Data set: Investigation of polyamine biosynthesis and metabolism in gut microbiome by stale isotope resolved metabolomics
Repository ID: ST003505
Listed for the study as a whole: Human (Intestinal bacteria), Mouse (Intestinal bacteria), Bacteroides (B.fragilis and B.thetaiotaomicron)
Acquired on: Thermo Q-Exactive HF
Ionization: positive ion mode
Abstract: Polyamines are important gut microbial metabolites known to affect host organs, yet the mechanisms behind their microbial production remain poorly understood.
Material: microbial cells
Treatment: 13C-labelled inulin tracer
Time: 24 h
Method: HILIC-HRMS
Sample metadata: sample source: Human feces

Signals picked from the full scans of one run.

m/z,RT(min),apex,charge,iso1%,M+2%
133.0317,4.15,3.0e5,-,-,-
152.0737,4.15,2.7e5,-,-,-
191.0483,4.15,2.6e5,-,-,-
261.1442,4.15,2.6e5,-,-,-
426.7213,4.15,2.3e5,-,-,-
604.8472,4.15,2.1e5,-,-,-
126.0549,4.15,2.0e5,-,-,-
134.0216,4.15,2.0e5,-,-,-
748.3683,4.17,4.0e5,1,44,-
150.0670,4.17,3.8e5,-,-,-
569.3385,4.17,2.7e5,-,-,-
407.1919,4.17,2.2e5,-,-,-
208.0636,4.17,8.4e5,1,22,-
161.9677,4.17,2.4e5,-,-,-
377.1451,4.17,2.3e5,-,-,-
150.0670,4.21,2.8e5,-,-,-
435.2710,4.21,2.3e5,-,-,-
205.1181,4.22,1.8e6,1,14,7
201.0868,4.22,1.2e6,-,-,-
162.0759,4.22,5.0e5,-,-,-
301.1291,4.22,3.1e5,1,23,-
214.0642,4.22,3.0e5,-,-,-
166.0532,4.22,2.2e5,-,-,-
374.6881,4.23,4.5e5,2,50,-
374.2029,4.23,3.7e5,-,-,-
360.2124,4.23,2.4e5,-,-,-
74.0607,4.25,2.7e6,-,-,-
80.0501,4.25,1.9e6,-,-,-
86.0969,4.25,1.6e6,-,-,-
103.1314,4.25,1.6e6,-,-,-
112.0871,4.25,2.1e5,-,-,-
312.1662,4.29,5.1e5,1,19,-
405.1975,4.29,2.3e5,-,-,-
276.1305,4.29,2.5e6,-,-,-
279.1336,4.29,2.3e6,1,14,-
136.0214,4.29,1.8e6,-,-,-
130.0499,4.29,1.7e6,-,-,-
232.1289,4.29,1.6e6,1,12,8
277.1337,4.29,1.5e6,-,-,-
200.1028,4.29,1.1e6,1,12,-
303.1659,4.29,1.1e6,-,-,-
167.1120,4.29,1.0e6,-,-,-
278.1372,4.29,9.0e5,-,-,-
166.1087,4.29,9.0e5,-,-,-
269.1007,4.29,8.5e5,-,-,-
183.0765,4.29,8.1e5,-,-,-
262.1394,4.29,8.0e5,-,-,-
165.1054,4.29,7.9e5,-,-,-
283.1284,4.29,5.3e5,-,-,-
231.0972,4.29,5.2e5,-,-,-
333.1764,4.29,4.7e5,1,22,-
129.1022,4.29,4.6e5,-,-,-
604.2970,4.29,4.5e5,1,34,-
168.0323,4.29,4.5e5,-,-,-
274.1175,4.29,4.1e5,-,-,-
152.0737,4.29,3.4e5,-,-,-
264.1012,4.29,3.0e5,-,-,-
492.7425,4.29,2.6e5,2,44,-
157.0970,4.29,2.6e5,-,-,-
239.1020,4.29,2.4e5,-,-,-
146.0811,4.29,2.2e5,-,-,-
420.1872,4.29,2.0e5,-,-,-
80.0500,4.33,1.6e6,-,-,-
314.0912,4.37,3.3e5,-,-,-
74.0607,4.41,2.4e6,-,-,-
130.0498,4.41,2.0e6,-,-,-
129.0658,4.41,2.5e5,-,-,-
136.0214,4.43,1.4e6,-,-,-
133.0859,4.43,1.4e6,-,-,-
164.0374,4.43,1.1e6,-,-,-
88.0762,4.43,6.8e5,-,-,-
292.1288,4.43,5.9e5,1,16,-
113.1075,4.43,2.5e5,-,-,-
99.0808,4.43,2.4e5,-,-,-
166.0783,4.43,2.4e5,-,-,-
149.0596,4.43,2.2e5,-,-,-
209.1030,4.44,2.5e6,1,11,-
310.1393,4.44,8.4e5,1,18,-
319.1396,4.44,3.7e5,-,-,-
365.1483,4.44,2.4e5,-,-,-
131.0491,4.44,2.3e5,-,-,-
360.1870,4.45,2.2e5,-,-,-
138.0683,4.45,6.0e5,-,-,-
138.0683,4.48,1.0e6,-,-,-
73.0654,4.51,2.5e6,-,-,-
103.1313,4.51,1.8e6,-,-,-
101.0600,4.51,7.4e5,-,-,-
371.1005,4.51,4.6e5,1,30,20
99.0808,4.51,2.6e5,-,-,-
149.0596,4.52,4.2e5,-,-,-
186.0871,4.52,2.4e5,-,-,-
139.0716,4.52,1.3e6,-,-,-
162.0218,4.52,9.0e5,-,-,-
146.0268,4.52,6.3e5,-,-,-
131.0491,4.52,4.2e5,-,-,-
134.0446,4.52,2.0e5,-,-,-
160.1331,4.53,1.4e6,1,7,-
217.1180,4.53,1.3e6,1,10,4
137.0587,4.53,1.3e6,1,8,-
140.0750,4.53,8.0e5,-,-,-
198.0869,4.53,6.7e5,1,16,-
166.1085,4.53,5.7e5,-,-,-
146.1174,4.53,5.7e5,-,-,-
200.0938,4.53,5.5e5,-,-,-
141.0783,4.53,3.9e5,-,-,-
145.1222,4.53,3.8e5,-,-,-
150.0670,4.53,3.8e5,-,-,-
152.0736,4.53,3.3e5,-,-,-
189.1143,4.53,2.9e5,-,-,-
555.3132,4.53,2.9e5,1,29,-
127.1117,4.53,2.4e5,-,-,-
188.1108,4.53,2.3e5,-,-,-
190.1071,4.53,2.1e5,-,-,-
74.0971,4.53,2.1e6,1,4,-
86.0969,4.53,2.1e6,-,-,-
84.0449,4.53,4.8e5,-,-,-
111.0555,4.53,4.2e5,-,-,-
166.0786,4.53,4.2e5,-,-,-
70.0658,4.53,2.1e5,-,-,-
210.1696,4.53,2.1e5,-,-,-
346.1966,4.53,2.0e5,-,-,-
131.0491,4.55,4.2e5,-,-,-
103.1317,4.56,1.1e6,-,-,-
149.0595,4.56,4.8e5,-,-,-
166.1084,4.56,4.6e5,-,-,-
126.0662,4.56,2.8e5,-,-,-
193.1095,4.56,2.4e5,-,-,-
131.0491,4.58,3.6e5,-,-,-
103.1318,4.61,7.1e5,-,-,-
86.0969,4.62,2.4e6,-,-,-
217.9937,4.62,1.8e6,-,-,-
103.1313,4.62,1.6e6,-,-,-
137.0456,4.62,9.5e5,1,6,-
166.0787,4.62,8.7e5,-,-,-
131.0491,4.62,8.0e5,-,-,-
149.0596,4.62,7.0e5,-,-,-
166.1084,4.62,6.5e5,-,-,-
152.0737,4.62,4.0e5,-,-,-
212.0736,4.62,3.3e5,-,-,-
186.0760,4.62,3.2e5,-,-,-
166.0286,4.62,2.9e5,-,-,-
192.1057,4.62,2.7e5,-,-,-
195.1160,4.62,2.0e5,-,-,-
120.0764,4.62,2.0e5,-,-,-
86.0969,4.65,1.8e6,-,-,-
136.0214,4.65,1.6e6,-,-,-
163.0986,4.65,9.7e5,-,-,-
123.0553,4.65,9.3e5,-,-,-
131.0491,4.65,7.4e5,1,9,-
166.0935,4.65,7.2e5,-,-,-
149.0596,4.65,6.9e5,-,-,-
267.1083,4.65,6.0e5,-,-,-
166.0803,4.65,5.8e5,-,-,-
166.1083,4.65,5.3e5,-,-,-
138.0683,4.65,4.9e5,-,-,-
150.0670,4.65,4.2e5,-,-,-
152.0736,4.65,3.1e5,-,-,-
166.1422,4.65,3.0e5,-,-,-
103.0545,4.65,2.8e5,-,-,-
190.1175,4.65,2.6e5,-,-,-
194.1125,4.65,2.5e5,-,-,-
173.0918,4.65,2.4e5,-,-,-
555.8146,4.65,2.2e5,2,38,-
298.1143,4.65,2.1e5,-,-,-
120.0853,4.65,2.0e5,-,-,-
80.0500,4.67,1.7e6,-,-,-
454.2345,4.67,2.1e5,2,46,-
345.1763,4.67,2.0e5,-,-,-
100.0396,4.68,2.1e5,-,-,-
114.0663,4.70,4.9e5,-,-,-
197.0860,4.70,3.4e5,-,-,-
136.0214,4.71,1.0e6,-,-,-
123.0553,4.73,6.9e5,-,-,-
131.0491,4.73,5.9e5,-,-,-
189.0867,4.73,3.8e5,-,-,-
174.1129,4.73,3.5e5,-,-,-
191.0935,4.73,3.2e5,-,-,-
196.0827,4.74,1.7e6,-,-,-
198.0896,4.74,1.3e6,1,12,-
167.0833,4.74,4.2e5,1,8,-
210.1333,4.74,3.6e5,-,-,-
152.0736,4.74,2.5e5,-,-,-
194.0672,4.74,2.3e5,-,-,-
175.1161,4.74,2.3e5,-,-,-
86.0969,4.75,2.4e6,-,-,-
80.0500,4.75,1.7e6,-,-,-
150.0670,4.75,3.9e5,-,-,-
131.0491,4.77,6.1e5,1,10,-
152.0736,4.77,2.7e5,-,-,-
256.1386,4.77,1.2e6,1,11,-
149.0596,4.77,6.4e5,-,-,-
404.1910,4.77,4.2e5,1,25,-
239.1134,4.77,3.4e5,-,-,-
369.1650,4.77,3.0e5,-,-,-
103.0545,4.77,2.6e5,-,-,-
143.0701,4.77,2.5e5,-,-,-
166.1439,4.77,2.5e5,-,-,-
261.0944,4.77,2.3e5,-,-,-
131.0491,4.79,5.4e5,-,-,-
86.0969,4.80,2.7e6,-,-,-
150.1123,4.80,3.5e5,-,-,-
152.0736,4.80,2.8e5,-,-,-
221.1017,4.80,2.0e5,-,-,-
80.0500,4.84,2.0e6,-,-,-
166.0804,4.86,3.6e5,-,-,-
227.1135,4.87,1.5e6,-,-,-
221.1128,4.87,9.9e5,-,-,-
166.0937,4.87,3.0e5,-,-,-
332.1810,4.87,2.4e5,-,-,-
152.0736,4.88,2.9e5,-,-,-
184.1178,4.88,2.5e5,-,-,-
132.0966,4.88,2.5e5,-,-,-
103.1317,4.90,6.4e5,-,-,-
113.0000,4.91,3.0e5,-,-,-
152.0736,4.92,3.9e5,-,-,-
103.1313,4.92,1.9e6,-,-,-
72.0814,4.92,1.8e6,-,-,-
85.0514,4.92,1.1e6,-,-,-
60.0452,4.92,9.7e5,-,-,-
102.0553,4.92,4.8e5,-,-,-
70.0658,4.92,4.3e5,-,-,-
84.0813,4.92,3.9e5,-,-,-
113.0347,4.92,3.0e5,-,-,-
130.0499,4.95,2.4e6,-,-,-
387.2708,4.95,1.4e6,-,-,-
217.0816,4.95,9.1e5,1,9,-
258.1081,4.95,7.4e5,1,11,-
190.0464,4.95,6.6e5,-,-,-
230.1132,4.95,6.5e5,-,-,-
455.2129,4.95,5.4e5,1,25,-
187.0364,4.95,3.9e5,-,-,-
178.0619,4.95,3.5e5,-,-,-
191.0482,4.95,3.5e5,-,-,-
269.1129,4.95,3.3e5,-,-,-
257.1240,4.95,3.2e5,-,-,-
393.2491,4.95,3.2e5,-,-,-
192.0775,4.95,3.1e5,-,-,-
289.1502,4.95,2.9e5,-,-,-
226.0199,4.95,2.7e5,-,-,-
244.2631,4.95,2.6e5,-,-,-
278.1343,4.95,2.6e5,-,-,-
296.1237,4.95,2.5e5,-,-,-
296.2580,4.95,2.2e5,-,-,-
132.0113,4.95,2.1e5,-,-,-
222.1158,4.95,2.0e5,-,-,-
132.0965,4.97,3.9e5,-,-,-
79.0218,4.98,5.4e5,-,-,-
70.0658,4.98,4.8e5,-,-,-
73.0654,4.99,1.7e6,-,-,-
391.2368,4.99,3.6e5,-,-,-
100.0219,4.99,2.2e5,-,-,-
80.0500,4.99,2.0e6,-,-,-
388.2745,4.99,3.0e5,-,-,-
279.1335,5.01,2.8e5,1,17,-
70.0658,5.04,5.4e5,-,-,-
138.0490,5.07,2.0e6,1,6,7
72.0815,5.07,1.4e6,-,-,-
148.0966,5.07,9.2e5,-,-,-
149.0636,5.07,8.2e5,-,-,-
132.0965,5.07,8.0e5,-,-,-
157.0606,5.07,7.6e5,-,-,-
70.0659,5.07,7.5e5,-,-,-
148.0425,5.07,6.6e5,-,-,-
128.0706,5.07,6.1e5,-,-,-
152.0736,5.07,5.0e5,-,-,-
138.0428,5.07,4.6e5,-,-,-
151.0703,5.07,3.9e5,-,-,-
84.0449,5.07,3.5e5,-,-,-
251.1247,5.07,3.4e5,-,-,-
177.0327,5.07,3.0e5,-,-,-
159.1127,5.07,2.4e5,-,-,-
162.1123,5.07,2.3e5,-,-,-
175.0864,5.07,2.1e5,-,-,-
184.0714,5.07,2.0e5,-,-,-
144.1381,5.08,1.9e6,1,12,-
73.0655,5.08,1.7e6,1,4,-
150.0582,5.08,7.8e5,-,-,-
430.3018,5.08,3.4e5,-,-,-
363.2782,5.08,2.7e5,-,-,-
99.0808,5.08,2.6e5,-,-,-
159.0275,5.08,2.4e5,-,-,-
392.2872,5.08,2.4e5,-,-,-
419.2429,5.08,2.3e5,-,-,-
87.0445,5.08,2.0e5,-,-,-
72.0815,5.09,7.7e5,-,-,-
389.2025,5.12,2.5e5,-,-,-
268.1400,5.12,2.9e6,1,11,-
144.1381,5.12,1.7e6,-,-,-
132.0966,5.12,1.0e6,-,-,-
149.0636,5.12,5.8e5,-,-,-
70.0658,5.12,4.0e5,-,-,-
321.1408,5.12,2.0e5,-,-,-
87.1003,5.14,1.1e6,-,-,-
74.0607,5.15,2.4e6,-,-,-
70.0658,5.15,3.1e5,-,-,-
217.0969,5.17,3.1e5,-,-,-
162.0759,5.17,2.3e6,1,8,-
80.0501,5.17,1.9e6,-,-,-
198.0252,5.17,1.0e6,1,6,-
239.1023,5.17,6.1e5,-,-,-
494.2969,5.17,6.0e5,-,-,-
348.1760,5.17,4.4e5,-,-,-
195.0875,5.17,3.3e5,-,-,-
60.0452,5.19,5.3e5,-,-,-
146.0809,5.19,3.8e5,-,-,-
132.0965,5.20,2.0e6,-,-,-
133.0988,5.20,8.1e5,-,-,-
132.1071,5.21,2.7e6,-,-,-
484.3237,5.22,4.3e5,-,-,-
70.0658,5.23,2.8e5,-,-,-
132.0966,5.23,2.2e6,-,-,-
221.0918,5.23,1.7e6,1,13,-
112.0507,5.23,1.5e6,-,-,-
132.1422,5.23,8.7e5,-,-,-
451.2657,5.23,5.3e5,-,-,-
395.1667,5.23,4.1e5,1,23,-
132.0610,5.26,8.1e5,-,-,-
132.1412,5.26,6.8e5,1,7,-
283.1262,5.27,3.5e5,-,-,-
132.1115,5.27,3.3e5,-,-,-
130.0499,5.27,1.5e6,-,-,-
139.0977,5.29,2.4e6,1,8,-
177.0868,5.29,1.8e6,-,-,-
228.0975,5.29,1.3e6,-,-,-
147.0763,5.29,1.2e6,-,-,-
72.0815,5.29,1.1e6,-,-,-
60.0452,5.29,9.6e5,-,-,-
194.0480,5.29,9.1e5,1,5,-
150.0670,5.29,7.5e5,-,-,-
144.1017,5.29,6.1e5,-,-,-
152.0735,5.29,5.5e5,-,-,-
268.1036,5.29,5.1e5,-,-,-
70.0658,5.29,4.7e5,-,-,-
116.0166,5.29,3.8e5,-,-,-
89.0714,5.29,3.6e5,-,-,-
118.0820,5.29,3.4e5,-,-,-
138.1217,5.29,3.4e5,-,-,-
84.0450,5.29,3.3e5,-,-,-
209.0918,5.29,3.2e5,-,-,-
273.1202,5.29,2.9e5,-,-,-
202.1799,5.29,2.8e5,-,-,-
164.0373,5.29,2.7e5,-,-,-
136.0614,5.29,2.7e5,-,-,-
167.0894,5.29,2.4e5,-,-,-
117.0911,5.29,2.2e5,-,-,-
219.0431,5.29,2.1e5,-,-,-
137.1184,5.29,2.1e5,-,-,-
118.1227,5.29,2.0e5,-,-,-
455.1882,5.29,2.0e5,-,-,-
410.2532,5.29,2.0e5,-,-,-
217.1066,5.29,2.0e5,-,-,-
119.0897,5.30,2.2e6,-,-,-
266.1608,5.30,4.1e5,-,-,-
405.2272,5.30,3.3e5,-,-,-
263.1504,5.30,2.2e5,-,-,-
295.1285,5.30,2.1e5,-,-,-
86.0942,5.32,2.0e5,-,-,-
73.0655,5.33,1.6e6,-,-,-
70.0658,5.33,3.5e5,-,-,-
139.0977,5.34,1.6e6,-,-,-
152.0736,5.34,4.0e5,-,-,-
526.2614,5.34,3.3e5,-,-,-
344.1811,5.34,3.3e5,-,-,-
132.0969,5.35,1.2e6,-,-,-
282.1193,5.36,4.2e5,-,-,-
80.0501,5.37,2.4e6,-,-,-
72.0815,5.37,7.6e5,-,-,-
70.0658,5.37,3.6e5,-,-,-
176.0916,5.39,2.1e6,-,-,-
139.0977,5.39,1.4e6,-,-,-
103.1314,5.39,9.4e5,-,-,-
175.0712,5.39,8.4e5,1,5,16
127.0502,5.39,8.2e5,-,-,-
115.0949,5.39,4.6e5,-,-,-
118.0820,5.39,4.2e5,1,9,-
178.0619,5.39,2.6e5,-,-,-
153.0682,5.39,2.6e5,-,-,-
177.0327,5.39,2.3e5,-,-,-
377.2211,5.40,3.9e5,-,-,-
231.0972,5.40,2.6e5,-,-,-
80.0500,5.42,2.3e6,1,6,-
70.0658,5.42,4.2e5,-,-,-
153.0682,5.42,4.1e5,-,-,-
152.0735,5.42,3.9e5,-,-,-
268.1036,5.42,2.4e5,-,-,-
136.0615,5.42,2.0e5,-,-,-
101.0600,5.43,6.2e5,-,-,-
156.0766,5.43,4.0e5,-,-,-
84.0449,5.43,2.9e5,-,-,-
121.0318,5.43,2.6e5,-,-,-
87.0445,5.43,2.4e5,-,-,-
61.0113,5.43,2.0e5,-,-,-
74.0607,5.47,1.9e6,-,-,-
150.0518,5.47,7.9e5,-,-,-
136.0615,5.47,3.2e5,-,-,-
268.1036,5.47,2.0e5,-,-,-
150.0479,5.49,2.6e5,-,-,-
485.2500,5.49,2.2e5,-,-,-
150.0632,5.50,8.5e5,-,-,-
373.2551,5.50,7.6e5,-,-,-
